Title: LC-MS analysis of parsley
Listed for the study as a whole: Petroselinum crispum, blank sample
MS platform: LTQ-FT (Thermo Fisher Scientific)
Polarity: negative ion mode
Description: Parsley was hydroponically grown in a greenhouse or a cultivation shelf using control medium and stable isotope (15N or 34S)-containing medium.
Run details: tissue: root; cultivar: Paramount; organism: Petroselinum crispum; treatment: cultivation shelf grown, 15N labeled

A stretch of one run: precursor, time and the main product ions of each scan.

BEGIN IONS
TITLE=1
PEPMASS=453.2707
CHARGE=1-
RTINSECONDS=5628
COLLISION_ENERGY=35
407.330 100
434.989 5
END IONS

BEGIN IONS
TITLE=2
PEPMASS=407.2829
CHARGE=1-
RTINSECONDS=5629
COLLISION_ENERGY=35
343.301 6
389.364 100
END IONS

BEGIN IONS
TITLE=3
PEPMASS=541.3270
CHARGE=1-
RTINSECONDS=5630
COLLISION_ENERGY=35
481.366 100
END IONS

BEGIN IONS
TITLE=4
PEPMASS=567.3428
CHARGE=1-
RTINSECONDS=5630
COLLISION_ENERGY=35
507.367 100
END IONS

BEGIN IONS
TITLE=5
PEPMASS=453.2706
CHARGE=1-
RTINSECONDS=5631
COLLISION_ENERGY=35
407.364 100
435.096 5
END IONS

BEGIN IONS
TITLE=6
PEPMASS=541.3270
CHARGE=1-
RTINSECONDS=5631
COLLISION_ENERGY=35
481.306 13
482.402 20
483.446 100
525.047 4
END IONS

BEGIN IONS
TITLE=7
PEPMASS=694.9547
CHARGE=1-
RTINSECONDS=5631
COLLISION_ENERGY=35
631.063 100
END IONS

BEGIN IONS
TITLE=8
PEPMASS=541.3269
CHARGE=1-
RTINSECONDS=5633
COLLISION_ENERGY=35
481.367 100
END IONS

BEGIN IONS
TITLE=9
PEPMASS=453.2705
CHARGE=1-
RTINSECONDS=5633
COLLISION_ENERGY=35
407.380 100
435.163 6
END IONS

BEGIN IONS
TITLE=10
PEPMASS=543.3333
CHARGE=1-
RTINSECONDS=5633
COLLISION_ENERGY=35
481.409 10
482.414 19
483.404 100
525.440 4
END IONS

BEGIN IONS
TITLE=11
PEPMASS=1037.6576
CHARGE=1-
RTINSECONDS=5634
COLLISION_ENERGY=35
575.858 100
708.428 23
784.298 59
1008.042 32
1020.339 73
1021.001 10
1033.393 14
END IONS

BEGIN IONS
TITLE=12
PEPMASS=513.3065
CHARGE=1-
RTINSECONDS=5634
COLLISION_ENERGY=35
227.236 5
286.989 7
382.118 9
397.435 8
423.358 16
438.944 9
441.078 17
445.513 8
453.119 5
457.560 7
467.510 100
468.433 8
469.291 25
476.680 4
477.493 30
493.269 14
495.208 83
496.055 4
END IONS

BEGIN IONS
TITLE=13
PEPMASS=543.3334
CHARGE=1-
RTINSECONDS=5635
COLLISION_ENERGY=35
481.371 12
482.586 34
483.432 100
END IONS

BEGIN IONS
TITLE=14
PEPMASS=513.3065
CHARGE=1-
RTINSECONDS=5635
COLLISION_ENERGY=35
227.286 12
228.967 13
243.098 6
275.219 8
285.863 10
312.900 6
359.401 7
385.221 7
387.734 19
401.362 15
420.323 6
425.795 8
441.164 6
451.150 33
455.533 15
467.390 93
470.318 14
477.245 12
495.360 100
496.521 9
END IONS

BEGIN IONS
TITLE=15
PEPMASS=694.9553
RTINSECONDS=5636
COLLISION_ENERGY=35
631.037 100
END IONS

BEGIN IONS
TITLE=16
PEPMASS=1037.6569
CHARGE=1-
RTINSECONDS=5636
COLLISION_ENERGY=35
343.234 33
783.212 42
869.512 23
900.313 57
950.533 94
1020.229 100
END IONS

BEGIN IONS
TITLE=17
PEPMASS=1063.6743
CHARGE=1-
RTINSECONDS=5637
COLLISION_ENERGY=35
718.240 20
780.636 49
904.224 68
905.277 38
937.780 17
948.054 53
1016.891 100
END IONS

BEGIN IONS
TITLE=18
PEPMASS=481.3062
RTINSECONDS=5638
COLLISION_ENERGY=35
255.312 100
435.310 5
END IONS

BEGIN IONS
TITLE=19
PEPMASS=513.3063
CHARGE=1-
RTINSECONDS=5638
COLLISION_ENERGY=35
241.288 21
303.200 10
363.346 15
366.842 32
391.729 22
397.334 28
401.192 28
423.706 14
443.326 13
453.534 40
459.400 30
467.369 100
469.231 29
478.057 21
493.201 20
495.177 68
END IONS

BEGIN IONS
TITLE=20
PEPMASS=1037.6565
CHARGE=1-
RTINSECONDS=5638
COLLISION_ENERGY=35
542.434 47
550.514 26
876.824 100
1009.801 11
1012.832 94
END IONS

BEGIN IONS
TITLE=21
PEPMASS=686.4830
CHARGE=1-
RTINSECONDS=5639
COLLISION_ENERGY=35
255.288 33
256.324 21
279.345 100
423.151 15
424.268 6
456.428 5
602.140 4
604.471 4
625.909 7
640.128 13
668.551 6
669.421 8
END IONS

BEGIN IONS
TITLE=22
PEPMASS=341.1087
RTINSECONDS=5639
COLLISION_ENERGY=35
100.863 6
112.950 18
118.929 12
131.024 9
142.966 12
161.072 21
164.021 5
178.932 88
182.946 6
183.919 8
203.113 4
207.247 12
254.982 7
260.998 4
284.685 12
295.063 5
296.196 5
297.242 24
322.327 24
323.316 100
325.316 29
326.201 4
END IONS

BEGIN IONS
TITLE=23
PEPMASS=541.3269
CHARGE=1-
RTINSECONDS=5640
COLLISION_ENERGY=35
481.419 23
482.401 100
END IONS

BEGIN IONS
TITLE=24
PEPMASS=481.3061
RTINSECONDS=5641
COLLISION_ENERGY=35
255.275 100
END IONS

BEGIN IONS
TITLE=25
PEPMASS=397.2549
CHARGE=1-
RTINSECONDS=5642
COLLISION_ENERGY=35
192.964 7
195.035 8
199.180 8
251.117 7
279.192 13
311.725 16
314.258 8
326.191 16
331.696 9
333.171 19
335.292 20
337.253 10
341.343 11
343.330 61
345.404 13
353.216 18
365.133 7
367.370 16
375.176 12
378.425 10
379.376 100
380.042 19
END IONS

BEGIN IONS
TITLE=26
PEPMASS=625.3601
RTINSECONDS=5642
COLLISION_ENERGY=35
209.105 11
283.335 4
451.296 5
452.439 10
472.282 6
480.411 13
481.404 100
493.061 5
505.198 6
541.137 41
579.075 12
580.666 12
582.413 7
597.644 5
606.573 5
607.504 28
END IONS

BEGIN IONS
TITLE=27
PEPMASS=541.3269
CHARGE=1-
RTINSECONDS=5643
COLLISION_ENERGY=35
482.274 100
END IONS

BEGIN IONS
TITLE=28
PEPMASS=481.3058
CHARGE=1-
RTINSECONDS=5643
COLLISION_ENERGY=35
255.264 100
435.241 5
END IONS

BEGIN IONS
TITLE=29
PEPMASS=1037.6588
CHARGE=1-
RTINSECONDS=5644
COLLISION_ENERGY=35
491.144 29
523.379 33
670.390 26
703.573 14
829.795 16
869.271 36
895.291 100
907.819 43
953.257 44
972.613 55
991.377 40
1019.859 62
END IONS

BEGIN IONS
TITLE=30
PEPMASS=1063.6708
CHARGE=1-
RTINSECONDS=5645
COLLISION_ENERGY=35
567.120 13
733.410 70
776.490 40
807.113 100
950.767 32
957.731 33
1025.117 17
1031.152 54
END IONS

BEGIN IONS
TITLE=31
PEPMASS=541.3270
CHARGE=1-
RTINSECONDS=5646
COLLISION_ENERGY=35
481.369 18
482.391 100
END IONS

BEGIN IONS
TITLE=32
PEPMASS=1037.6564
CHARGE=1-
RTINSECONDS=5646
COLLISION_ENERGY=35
851.606 27
910.380 10
959.183 6
993.268 16
1005.687 100
1019.639 28
END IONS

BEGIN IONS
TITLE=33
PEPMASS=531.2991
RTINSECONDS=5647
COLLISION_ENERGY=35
242.980 6
453.085 5
481.389 100
485.721 5
487.388 8
496.021 17
503.562 8
END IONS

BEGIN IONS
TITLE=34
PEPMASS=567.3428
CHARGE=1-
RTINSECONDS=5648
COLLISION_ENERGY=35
507.489 22
508.486 100
END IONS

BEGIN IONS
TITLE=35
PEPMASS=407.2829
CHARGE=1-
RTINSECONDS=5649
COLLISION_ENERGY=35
343.414 5
389.333 100
END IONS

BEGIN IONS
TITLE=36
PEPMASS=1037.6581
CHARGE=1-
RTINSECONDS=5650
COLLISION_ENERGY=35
706.058 41
785.860 25
835.656 7
889.910 100
897.381 13
933.105 36
953.119 14
972.847 13
1029.059 44
END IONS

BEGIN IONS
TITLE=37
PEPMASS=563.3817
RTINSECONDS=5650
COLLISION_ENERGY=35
269.038 100
270.213 10
425.494 8
431.280 14
443.364 5
517.200 12
519.596 6
545.560 5
END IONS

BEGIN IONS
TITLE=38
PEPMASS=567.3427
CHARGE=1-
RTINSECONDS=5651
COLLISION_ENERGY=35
507.340 100
END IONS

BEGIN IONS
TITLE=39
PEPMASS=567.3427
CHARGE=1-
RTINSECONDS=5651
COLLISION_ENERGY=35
507.309 28
508.365 100
END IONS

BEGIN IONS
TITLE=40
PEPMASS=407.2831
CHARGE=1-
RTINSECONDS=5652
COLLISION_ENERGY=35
343.338 7
389.356 100
END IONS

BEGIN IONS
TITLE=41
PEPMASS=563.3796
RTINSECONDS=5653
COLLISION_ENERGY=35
269.146 100
270.246 6
425.445 9
431.175 26
443.430 20
449.914 4
471.553 9
488.579 4
517.186 29
519.558 5
545.267 12
END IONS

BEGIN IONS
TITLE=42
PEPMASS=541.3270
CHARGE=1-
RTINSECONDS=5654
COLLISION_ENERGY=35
481.403 100
END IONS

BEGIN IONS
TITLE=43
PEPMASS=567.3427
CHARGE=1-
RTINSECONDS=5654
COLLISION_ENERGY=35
507.418 100
END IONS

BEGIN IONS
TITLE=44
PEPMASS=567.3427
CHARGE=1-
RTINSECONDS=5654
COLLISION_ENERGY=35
507.535 29
508.381 100
END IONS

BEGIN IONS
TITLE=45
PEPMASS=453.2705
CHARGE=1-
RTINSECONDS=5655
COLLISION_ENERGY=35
407.361 100
END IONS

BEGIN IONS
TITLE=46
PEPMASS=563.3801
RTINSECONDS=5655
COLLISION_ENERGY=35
269.178 100
270.177 10
311.116 7
431.226 14
443.376 11
471.394 8
545.525 6
END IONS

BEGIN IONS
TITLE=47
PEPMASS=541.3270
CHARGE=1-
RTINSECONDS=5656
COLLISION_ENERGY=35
481.360 100
END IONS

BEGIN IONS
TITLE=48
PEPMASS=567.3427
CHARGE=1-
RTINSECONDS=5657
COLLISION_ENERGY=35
507.384 100
END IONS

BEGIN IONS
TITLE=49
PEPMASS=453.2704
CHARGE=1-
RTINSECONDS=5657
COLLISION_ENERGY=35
407.341 100
435.097 5
END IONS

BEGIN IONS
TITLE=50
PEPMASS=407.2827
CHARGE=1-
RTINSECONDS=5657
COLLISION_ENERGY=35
389.358 100
END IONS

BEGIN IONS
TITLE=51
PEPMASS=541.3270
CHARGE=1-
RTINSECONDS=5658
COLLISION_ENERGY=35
481.361 14
482.501 25
483.485 100
498.182 5
499.268 6
525.393 7
END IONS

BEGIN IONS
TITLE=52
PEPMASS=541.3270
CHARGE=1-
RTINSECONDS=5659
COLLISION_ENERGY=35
481.376 100
END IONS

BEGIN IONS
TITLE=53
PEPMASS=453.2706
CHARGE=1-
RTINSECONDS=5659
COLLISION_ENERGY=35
407.351 100
435.317 5
END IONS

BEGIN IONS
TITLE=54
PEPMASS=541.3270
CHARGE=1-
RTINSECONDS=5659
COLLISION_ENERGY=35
481.205 8
482.388 15
483.393 100
497.169 9
525.287 13
END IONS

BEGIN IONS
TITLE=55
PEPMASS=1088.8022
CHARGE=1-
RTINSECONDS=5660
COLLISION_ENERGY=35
422.216 5
528.289 6
712.707 19
740.408 7
758.523 61
759.722 9
836.361 12
1042.478 100
1043.530 72
1044.172 9
1053.008 4
1060.229 5
1065.575 5
1071.970 9
END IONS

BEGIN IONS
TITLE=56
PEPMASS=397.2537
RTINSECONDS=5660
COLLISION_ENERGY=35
171.213 17
223.280 8
281.237 12
311.286 18
323.149 18
325.385 58
333.297 24
335.281 33
337.289 9
343.287 41
351.382 7
352.688 49
353.370 58
362.049 29
363.384 7
366.679 8
369.366 24
375.355 10
379.288 100
380.254 11
381.305 14
391.238 28
END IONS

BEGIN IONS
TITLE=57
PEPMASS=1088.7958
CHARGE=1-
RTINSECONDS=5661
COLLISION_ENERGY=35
471.559 5
491.526 10
712.841 4
741.481 5
759.090 49
788.582 8
789.817 6
790.824 15
837.571 5
1030.761 14
1042.160 8
1043.081 81
1043.861 100
END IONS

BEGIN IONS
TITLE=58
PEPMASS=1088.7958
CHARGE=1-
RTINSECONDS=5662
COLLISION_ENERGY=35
713.481 4
714.119 7
742.345 7
759.527 57
760.704 7
821.783 4
828.794 6
837.512 5
926.363 5
945.127 7
994.608 10
1025.275 8
1026.372 6
1043.619 77
1044.600 100
1054.728 8
1071.728 9
END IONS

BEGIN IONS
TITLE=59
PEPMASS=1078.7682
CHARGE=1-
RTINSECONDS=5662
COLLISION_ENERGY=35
735.332 5
748.545 31
749.651 70
750.708 100
1062.328 9
END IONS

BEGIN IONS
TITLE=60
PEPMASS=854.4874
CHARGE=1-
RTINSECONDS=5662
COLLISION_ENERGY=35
411.154 4
478.422 17
479.467 12
524.250 16
525.330 14
599.629 4
685.488 5
725.473 4
759.069 11
759.746 5
777.062 6
808.483 90
809.476 100
811.109 8
811.934 9
816.530 7
823.562 9
836.763 9
837.606 9
END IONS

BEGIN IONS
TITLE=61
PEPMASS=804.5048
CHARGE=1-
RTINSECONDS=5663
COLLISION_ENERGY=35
476.326 4
505.580 5
553.565 4
652.067 6
718.637 4
759.405 24
760.473 100
762.502 7
778.182 7
788.531 26
789.507 5
END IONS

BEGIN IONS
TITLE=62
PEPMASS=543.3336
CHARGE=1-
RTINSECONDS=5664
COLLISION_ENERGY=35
481.476 12
482.425 13
483.460 100
525.339 14
END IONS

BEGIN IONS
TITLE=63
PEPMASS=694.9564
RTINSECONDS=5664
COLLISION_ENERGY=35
631.028 100
END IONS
